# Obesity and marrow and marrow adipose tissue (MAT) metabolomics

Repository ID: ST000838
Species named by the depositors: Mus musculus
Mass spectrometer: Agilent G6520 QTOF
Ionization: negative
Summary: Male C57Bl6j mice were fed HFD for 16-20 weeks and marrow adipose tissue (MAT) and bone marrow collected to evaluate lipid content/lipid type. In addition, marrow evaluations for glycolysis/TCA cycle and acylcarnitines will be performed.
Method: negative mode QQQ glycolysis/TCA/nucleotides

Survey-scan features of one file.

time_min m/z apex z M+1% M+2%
13.54 175.0 1.2e3 - - -
13.62 116.1 1.1e3 - - -
13.62 175.0 1.1e3 - - -
13.74 175.0 1.4e3 - - -
13.85 211.0 2.2e3 - - -
13.85 173.0 1.7e3 - - -
14.12 175.0 1.2e3 - - -
14.18 662.1 2.5e3 - - -
14.25 175.0 1.1e3 - - -
14.35 256.2 1.9e3 - - -
14.53 249.0 2.4e4 - - -
14.53 160.8 2.1e3 - - -
14.53 162.8 2.0e3 - - -
14.53 325.0 1.5e3 - - -
14.53 197.8 1.3e3 - - -
14.98 116.1 1.5e3 - - -
15.00 175.0 1.5e3 - - -
15.01 255.2 9.8e3 - - -
15.01 283.3 9.7e3 - - -
15.13 173.0 2.8e3 - - -
15.13 210.9 2.1e3 - - -
15.20 195.8 1.1e3 - - -
15.21 160.8 2.0e3 - - -
15.30 256.2 2.0e3 - - -
15.35 281.2 3.0e3 - - -
15.35 175.0 1.8e3 - - -
15.36 279.2 1.5e3 - - -
15.38 128.0 4.6e3 - - -
15.51 284.3 2.0e3 1 14 -
15.64 175.0 1.3e3 - - -
15.64 119.0 1.2e3 - - -
15.74 175.0 1.3e3 - - -
15.86 281.2 2.8e3 - - -
15.88 175.0 1.6e3 - - -
16.01 309.1 1.6e3 - - -
16.04 162.8 1.9e3 - - -
16.04 175.0 1.1e3 - - -
16.19 175.0 1.0e3 - - -
16.51 175.0 1.1e3 - - -
16.64 160.8 9.9e3 - - -
16.64 162.8 9.4e3 - - -
16.64 247.0 4.7e3 - - -
16.64 199.8 2.2e3 - - -
16.64 119.0 1.5e3 - - -
16.65 197.8 3.1e3 - - -
16.65 195.8 2.8e3 - - -
16.65 309.1 1.1e3 - - -
16.65 421.2 1.1e3 - - -
16.72 255.2 6.4e3 - - -
16.72 292.9 3.4e3 - - -
16.72 370.9 2.0e3 - - -
16.72 281.2 1.8e3 - - -
16.74 310.9 3.1e3 - - -
16.75 288.9 5.4e3 1 18 -
16.75 364.9 3.3e3 - - -
16.75 210.9 2.8e3 1 13 -
16.75 315.0 2.1e3 - - -
16.75 515.3 1.1e3 - - -
16.77 286.9 1.0e4 1 4 -
16.77 175.0 3.4e3 - - -
16.79 255.2 5.6e3 - - -
16.79 327.0 1.1e3 - - -
16.80 346.9 1.5e3 - - -
16.84 234.9 2.8e3 1 18 -
16.84 501.3 1.2e3 - - -
16.85 287.9 1.9e3 - - -
16.92 175.0 3.1e3 1 17 -
16.92 134.9 1.2e3 - - -
16.92 407.3 1.1e3 - - -
16.94 233.9 2.9e3 - - -
16.94 268.9 1.6e3 - - -
16.97 325.0 2.4e3 - - -
16.97 329.0 1.1e3 - - -
16.99 433.3 1.2e3 - - -
17.00 208.9 5.9e3 - - -
17.02 232.9 1.6e4 - - -
17.02 291.1 1.0e3 - - -
17.04 255.2 4.7e3 - - -
17.04 281.2 1.3e3 - - -
17.05 249.0 5.8e4 1 4 -
17.05 461.3 3.3e3 1 35 -
17.05 366.9 1.9e3 - - -
17.05 189.0 1.6e3 - - -
17.05 207.1 1.4e3 - - -
17.07 173.0 5.8e3 - - -
17.07 211.1 1.0e3 - - -
17.09 187.1 1.5e3 - - -
17.12 489.3 2.2e3 - - -
17.12 313.1 1.8e3 1 29 -
17.12 696.1 1.2e3 1 38 -
17.14 173.0 6.2e3 - - -
17.17 117.0 1.5e3 - - -
17.19 133.0 4.8e3 - - -
17.20 145.1 1.1e3 - - -
17.22 313.1 1.3e3 - - -
17.25 117.0 1.1e4 1 6 28
17.27 73.0 1.0e3 - - -
17.28 133.0 5.0e4 1 5 1
17.28 115.0 1.4e4 1 6 -
17.28 315.0 1.7e3 - - -
